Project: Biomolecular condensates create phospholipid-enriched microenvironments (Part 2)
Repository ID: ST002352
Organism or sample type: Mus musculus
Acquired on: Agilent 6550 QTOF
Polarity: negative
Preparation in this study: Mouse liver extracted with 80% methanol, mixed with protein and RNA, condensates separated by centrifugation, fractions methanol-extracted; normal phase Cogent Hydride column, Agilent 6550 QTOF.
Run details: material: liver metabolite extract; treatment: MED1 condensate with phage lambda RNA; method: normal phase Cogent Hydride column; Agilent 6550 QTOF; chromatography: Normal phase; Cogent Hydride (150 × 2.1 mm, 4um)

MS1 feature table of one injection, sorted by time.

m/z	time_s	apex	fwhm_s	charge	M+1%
302.054	103	4.3e4	3	-	-
217.032	103	3.7e4	4	-	-
885.549	103	3.6e4	5	-	-
94.981	103	3.4e4	17	-	-
314.906	103	2.7e4	5	-	-
154.017	103	2.3e4	4	-	-
182.012	103	1.5e4	7	-	-
335.002	104	4.1e4	63	-	-
255.089	104	4.0e4	4	-	-
535.123	104	3.9e4	5	-	-
92.996	104	3.6e4	114	-	-
352.997	104	3.4e4	95	-	-
320.988	104	3.2e4	16	-	-
427.028	104	2.8e4	8	-	-
588.216	104	1.9e4	4	-	-
101.024	104	1.7e4	25	-	-
859.286	105	3.2e4	7	1	51
388.066	105	3.2e4	6	-	-
154.869	105	3.0e4	7	-	-
367.006	105	2.6e4	129	-	-
458.108	105	2.5e4	8	-	-
417.008	105	2.4e4	113	-	-
385.002	105	2.3e4	59	-	-
127.002	105	2.2e4	49	-	-
804.358	105	2.1e4	8	-	-
444.092	105	1.6e4	7	-	-
297.002	105	1.6e4	26	-	-
151.874	105	1.4e4	4	-	-
330.997	105	1.3e4	10	-	-
226.003	105	1.3e4	9	-	-
771.025	105	1.2e4	16	-	-
333.000	105	1.2e4	6	-	-
244.012	105	1.1e4	8	-	-
532.017	105	1.0e4	10	-	-
157.863	106	2.8e4	7	-	-
281.248	106	2.5e4	10	-	-
253.217	106	1.9e4	8	-	-
156.866	106	1.8e4	6	-	-
209.993	106	1.3e4	17	-	-
827.213	106	1.3e4	7	-	-
753.025	106	1.2e4	13	-	-
300.012	106	1.2e4	7	-	-
817.027	106	1.1e4	7	-	-
835.030	106	1.1e4	13	-	-
524.016	106	1.1e4	10	-	-
785.029	106	1.1e4	11	-	-
787.026	106	1.1e4	19	-	-
317.016	107	3.4e4	12	-	-
472.020	107	1.1e4	10	-	-
831.028	107	1.0e4	21	-	-
287.000	108	2.2e4	83	-	-
241.217	108	1.5e4	8	-	-
351.007	108	1.4e4	11	-	-
721.024	108	1.3e4	37	-	-
639.020	108	1.3e4	32	-	-
827.025	108	1.2e4	7	-	-
801.025	108	1.2e4	9	-	-
809.029	108	1.2e4	33	-	-
807.027	108	1.1e4	23	-	-
775.025	108	1.1e4	8	-	-
690.017	109	1.3e4	21	-	-
323.004	109	1.3e4	6	-	-
819.028	109	1.2e4	11	-	-
803.028	109	1.1e4	15	-	-
839.028	109	1.1e4	15	-	-
799.027	109	1.1e4	7	-	-
218.965	109	1.1e4	7	-	-
530.017	109	1.0e4	8	-	-
580.021	109	1.0e4	7	-	-
825.027	109	1.0e4	7	-	-
418.076	110	3.9e4	58	-	-
83.014	110	2.8e4	25	-	-
140.984	110	2.7e4	24	-	-
375.006	110	1.3e4	50	-	-
833.028	110	1.1e4	15	-	-
119.035	110	1.1e4	7	-	-
574.018	110	1.0e4	14	-	-
637.090	111	1.9e4	25	-	-
636.084	111	1.9e4	28	-	-
415.006	111	1.3e4	46	-	-
717.023	111	1.2e4	28	-	-
211.027	111	1.2e4	11	-	-
767.024	111	1.1e4	8	-	-
404.011	111	1.1e4	8	-	-
174.013	112	2.8e4	28	-	-
305.012	112	2.5e4	6	-	-
126.905	112	2.2e4	41	-	-
261.016	112	1.6e4	22	-	-
182.989	112	1.5e4	10	-	-
389.052	112	1.4e4	13	-	-
400.012	112	1.2e4	8	-	-
214.997	112	1.1e4	5	-	-
634.021	112	1.1e4	8	-	-
267.010	113	3.3e4	63	-	-
242.027	113	2.8e4	18	-	-
689.009	113	2.4e4	28	-	-
41.002	113	2.1e4	20	-	-
121.030	113	2.0e4	41	-	-
658.050	113	1.8e4	31	-	-
288.994	113	1.5e4	8	-	-
390.017	113	1.5e4	32	-	-
361.997	114	3.7e4	49	-	-
674.039	114	3.1e4	56	-	-
287.052	114	1.9e4	22	-	-
551.015	114	1.8e4	48	-	-
213.880	114	1.7e4	21	-	-
355.049	114	1.7e4	14	-	-
675.031	114	1.7e4	35	-	-
661.026	114	1.7e4	59	-	-
247.001	114	1.6e4	29	-	-
322.999	114	1.3e4	10	-	-
491.040	114	1.3e4	10	-	-
676.032	114	1.3e4	27	-	-
85.029	115	3.2e4	26	-	-
298.020	115	2.7e4	49	-	-
435.083	115	2.2e4	42	-	-
455.010	115	1.9e4	76	-	-
447.017	115	1.4e4	4	-	-
407.011	115	1.4e4	40	-	-
454.013	115	1.2e4	31	-	-
284.013	115	1.2e4	13	-	-
747.024	115	1.1e4	21	-	-
252.015	116	4.0e4	98	-	-
192.912	116	1.9e4	38	-	-
326.024	116	1.8e4	43	-	-
363.003	116	1.8e4	32	-	-
330.003	116	1.7e4	43	-	-
511.011	116	1.6e4	41	-	-
453.003	116	1.5e4	46	-	-
571.017	116	1.3e4	34	-	-
100.961	116	1.2e4	23	-	-
288.006	116	1.2e4	21	-	-
448.018	116	1.1e4	21	-	-
562.021	116	1.0e4	5	-	-
660.041	117	3.0e4	30	-	-
337.004	117	1.6e4	86	-	-
439.008	117	1.5e4	68	-	-
474.023	117	1.5e4	28	-	-
472.028	117	1.4e4	19	-	-
443.011	117	1.4e4	69	-	-
561.489	117	1.3e4	16	-	-
696.026	117	1.3e4	27	-	-
332.012	117	1.2e4	9	-	-
488.016	117	1.2e4	14	-	-
478.016	117	1.1e4	12	-	-
245.004	118	2.9e4	16	-	-
192.024	118	2.1e4	23	-	-
411.009	118	1.5e4	52	-	-
489.012	118	1.4e4	84	-	-
383.007	118	1.3e4	44	-	-
432.015	118	1.1e4	26	-	-
688.027	118	1.0e4	4	-	-
209.935	119	3.9e4	13	-	-
272.883	119	2.7e4	15	-	-
311.169	119	2.2e4	57	-	-
379.004	119	1.6e4	63	-	-
598.021	119	1.2e4	14	-	-
538.019	119	1.1e4	9	-	-
211.932	120	1.6e4	7	-	-
339.006	120	1.5e4	27	-	-
631.088	120	1.5e4	14	-	-
579.019	120	1.5e4	32	-	-
497.016	120	1.4e4	32	-	-
262.997	120	1.4e4	27	-	-
218.008	120	1.4e4	23	-	-
434.013	120	1.3e4	29	-	-
510.017	120	1.1e4	18	-	-
464.016	120	1.1e4	12	-	-
524.017	120	1.1e4	15	-	-
518.018	120	1.1e4	15	-	-
468.013	120	1.1e4	8	-	-
410.011	120	1.0e4	14	-	-
204.993	121	2.0e4	136	-	-
265.148	121	1.9e4	40	-	-
406.020	121	1.7e4	39	-	-
319.001	121	1.6e4	42	-	-
200.990	121	1.6e4	17	-	-
416.016	121	1.4e4	33	-	-
484.014	121	1.3e4	29	-	-
272.003	121	1.3e4	11	-	-
308.957	121	1.2e4	12	-	-
482.016	121	1.1e4	10	-	-
376.992	122	2.6e4	110	-	-
320.994	122	2.2e4	25	-	-
220.028	122	2.1e4	20	-	-
212.981	122	2.0e4	25	-	-
645.086	122	1.8e4	29	-	-
429.011	122	1.6e4	42	-	-
329.154	122	1.4e4	18	-	-
312.010	122	1.3e4	24	-	-
466.015	122	1.3e4	25	-	-
521.012	122	1.3e4	63	-	-
530.020	122	1.2e4	8	-	-
226.006	122	1.1e4	9	-	-
606.025	122	1.1e4	15	-	-
506.017	122	1.1e4	26	-	-
412.011	122	1.1e4	12	-	-
500.016	122	1.1e4	7	-	-
607.132	123	3.8e4	52	-	-
885.549	123	1.6e4	27	-	-
236.003	123	1.5e4	35	-	-
275.000	123	1.5e4	40	-	-
413.008	123	1.5e4	64	-	-
333.003	123	1.4e4	9	-	-
698.022	123	1.2e4	19	-	-
480.018	123	1.2e4	8	-	-
755.023	123	1.1e4	23	-	-
449.099	124	2.3e4	47	-	-
491.005	124	1.9e4	72	-	-
355.004	124	1.8e4	88	-	-
370.998	124	1.7e4	58	-	-
278.153	124	1.5e4	19	-	-
301.003	124	1.4e4	35	-	-
426.999	125	1.8e4	76	-	-
433.009	125	1.6e4	70	-	-
508.039	125	1.5e4	36	-	-
516.018	125	1.3e4	17	-	-
366.015	125	1.3e4	38	-	-
332.011	125	1.2e4	18	-	-
318.008	125	1.1e4	6	-	-
492.016	125	1.1e4	25	-	-
490.017	125	1.1e4	25	-	-
741.025	125	1.1e4	21	-	-
592.022	125	1.1e4	8	-	-
250.999	126	1.4e4	11	-	-
159.940	126	1.2e4	17	-	-
414.015	126	1.1e4	11	-	-
446.014	126	1.1e4	9	-	-
309.039	127	2.6e4	46	-	-
225.001	127	1.7e4	71	-	-
236.998	127	1.4e4	34	-	-
159.030	127	1.4e4	13	-	-
128.998	127	1.4e4	11	-	-
320.005	127	1.3e4	31	-	-
294.179	127	1.3e4	23	-	-
314.012	127	1.3e4	16	-	-
283.083	127	1.2e4	5	-	-
170.007	127	1.1e4	6	-	-
574.020	127	1.0e4	7	-	-
288.999	128	1.8e4	37	-	-
215.012	128	1.4e4	14	-	-
281.249	128	1.3e4	15	-	-
444.014	128	1.2e4	30	-	-
456.015	128	1.2e4	19	-	-
368.009	128	1.1e4	21	-	-
450.015	128	1.1e4	11	-	-
213.013	129	4.2e4	35	-	-
373.008	129	2.5e4	97	-	-
379.007	129	1.5e4	20	-	-
255.088	130	2.6e4	35	-	-
333.024	130	1.9e4	7	-	-
331.013	130	1.6e4	10	-	-
301.003	130	1.3e4	6	-	-
460.010	130	1.1e4	10	-	-
365.008	131	1.6e4	35	-	-
445.008	131	1.4e4	60	-	-
101.002	131	1.4e4	41	-	-
272.000	131	1.4e4	35	-	-
87.045	131	1.4e4	8	-	-
266.025	131	1.3e4	11	-	-
197.014	131	1.2e4	7	-	-
352.050	131	1.1e4	9	-	-
502.016	131	1.0e4	8	-	-
259.002	132	2.6e4	107	-	-
188.000	132	1.9e4	55	-	-
290.008	132	1.5e4	27	-	-
512.017	132	1.2e4	31	-	-
370.008	132	1.2e4	27	-	-
284.013	132	1.1e4	9	-	-
243.004	133	3.5e4	4	-	-
254.990	133	3.5e4	42	-	-
334.063	133	1.6e4	29	-	-
273.000	133	1.6e4	20	-	-
325.001	133	1.6e4	55	-	-
352.008	133	1.6e4	41	-	-
471.007	133	1.4e4	66	-	-
428.015	133	1.0e4	10	-	-
192.031	134	2.8e4	24	-	-
463.187	134	1.5e4	11	-	-
282.035	135	2.9e4	8	-	-
325.180	135	2.3e4	30	-	-
384.013	135	1.6e4	78	-	-
397.005	135	1.5e4	38	-	-
118.928	136	2.1e4	72	-	-
363.002	136	1.9e4	18	-	-
303.084	136	1.8e4	9	-	-
313.004	136	1.6e4	50	-	-
295.889	136	1.6e4	16	-	-
338.009	136	1.6e4	31	-	-
241.574	136	1.5e4	25	-	-
348.001	136	1.5e4	40	-	-
111.019	137	3.5e4	11	-	-
458.998	137	3.0e4	55	-	-
370.115	137	2.8e4	13	-	-
306.050	137	2.5e4	9	-	-
379.252	137	2.1e4	31	-	-
361.005	137	2.0e4	44	-	-
213.055	137	1.9e4	12	-	-
157.124	137	1.7e4	14	-	-
300.014	137	1.6e4	42	-	-
143.108	137	1.6e4	15	-	-
418.019	137	1.4e4	31	-	-
143.080	137	1.3e4	7	-	-
182.031	138	4.3e4	32	-	-
351.221	138	2.4e4	54	-	-
171.139	138	2.1e4	13	-	-
158.106	138	1.8e4	13	-	-
332.676	138	1.7e4	15	-	-
284.268	138	1.7e4	23	-	-
352.858	138	1.6e4	10	-	-
269.249	138	1.5e4	14	-	-
213.186	138	1.5e4	10	-	-
339.198	138	1.4e4	29	-	-
146.042	138	1.4e4	10	-	-
543.138	138	1.4e4	6	-	-
424.013	138	1.3e4	39	-	-
283.083	138	1.2e4	5	-	-
241.217	139	1.7e4	17	-	-
371.868	139	1.6e4	12	-	-
425.013	140	2.7e4	25	-	-
440.993	140	2.5e4	10	-	-
97.004	140	1.8e4	5	-	-
79.957	140	1.6e4	8	-	-
159.066	140	1.5e4	9	-	-
39.004	141	4.0e4	133	-	-
184.007	141	3.2e4	21	-	-
114.031	141	2.7e4	14	-	-
331.001	141	2.2e4	26	-	-
273.003	141	1.6e4	7	-	-
426.014	141	1.4e4	15	-	-
212.980	142	2.0e4	52	-	-
301.005	142	1.3e4	12	-	-
431.088	142	1.3e4	21	-	-
334.015	143	1.4e4	56	-	-
154.018	144	3.9e4	20	-	-
255.937	144	2.8e4	16	-	-
320.996	144	1.8e4	24	-	-
302.009	144	1.5e4	8	-	-
317.042	145	4.4e4	19	-	-
590.150	145	2.3e4	10	-	-
239.963	145	1.8e4	7	-	-
138.002	145	1.6e4	17	-	-
182.995	145	1.5e4	17	-	-
548.023	146	2.2e4	32	-	-
469.005	146	1.8e4	77	-	-
385.003	147	2.1e4	61	-	-
473.029	148	4.4e4	17	1	36
135.973	148	1.9e4	51	-	-
219.984	149	1.7e4	16	-	-
250.954	151	3.9e4	16	-	-
307.102	151	1.7e4	36	-	-
242.990	153	2.7e4	68	-	-
258.922	154	2.9e4	32	-	-
215.067	155	2.1e4	47	-	-
441.003	155	2.0e4	47	-	-
285.997	155	1.7e4	40	-	-
129.056	155	1.5e4	7	-	-
131.035	156	2.6e4	42	-	-
143.108	156	1.8e4	13	-	-
96.961	156	1.7e4	21	-	-
394.999	156	1.6e4	77	-	-
114.934	157	3.3e4	120	-	-
386.020	157	1.8e4	13	-	-
503.268	158	3.5e4	21	-	-
235.923	158	3.3e4	19	-	-
290.019	158	2.4e4	20	-	-
331.037	158	2.3e4	35	-	-
255.088	158	2.2e4	11	-	-
352.858	158	2.0e4	6	-	-
269.249	158	1.9e4	10	-	-
379.252	158	1.8e4	10	-	-
523.009	158	1.5e4	6	-	-
333.033	159	3.2e4	20	-	-
171.139	159	2.2e4	13	-	-
325.177	159	2.1e4	21	-	-
227.202	159	2.1e4	11	-	-
503.008	159	2.0e4	74	-	-
157.124	159	2.0e4	14	-	-
159.066	159	1.9e4	11	-	-
178.050	159	1.9e4	11	-	-
219.488	160	4.3e4	24	-	-
332.174	160	3.6e4	22	2	48
158.106	160	3.3e4	20	-	-
330.042	160	2.5e4	22	-	-
123.545	160	2.3e4	17	-	-
202.107	160	2.3e4	30	-	-
295.890	160	2.0e4	11	-	-
241.217	160	1.9e4	8	-	-
199.171	160	1.7e4	5	-	-
284.268	160	1.6e4	6	-	-
213.186	160	1.6e4	5	-	-
185.155	160	1.5e4	4	-	-
272.001	160	1.5e4	10	-	-
151.061	161	3.8e4	10	-	-
88.004	161	2.5e4	48	-	-
127.016	161	2.5e4	10	-	-
143.082	161	2.3e4	16	-	-
60.017	161	1.6e4	5	-	-
330.003	161	1.4e4	21	-	-
463.187	162	2.9e4	22	-	-
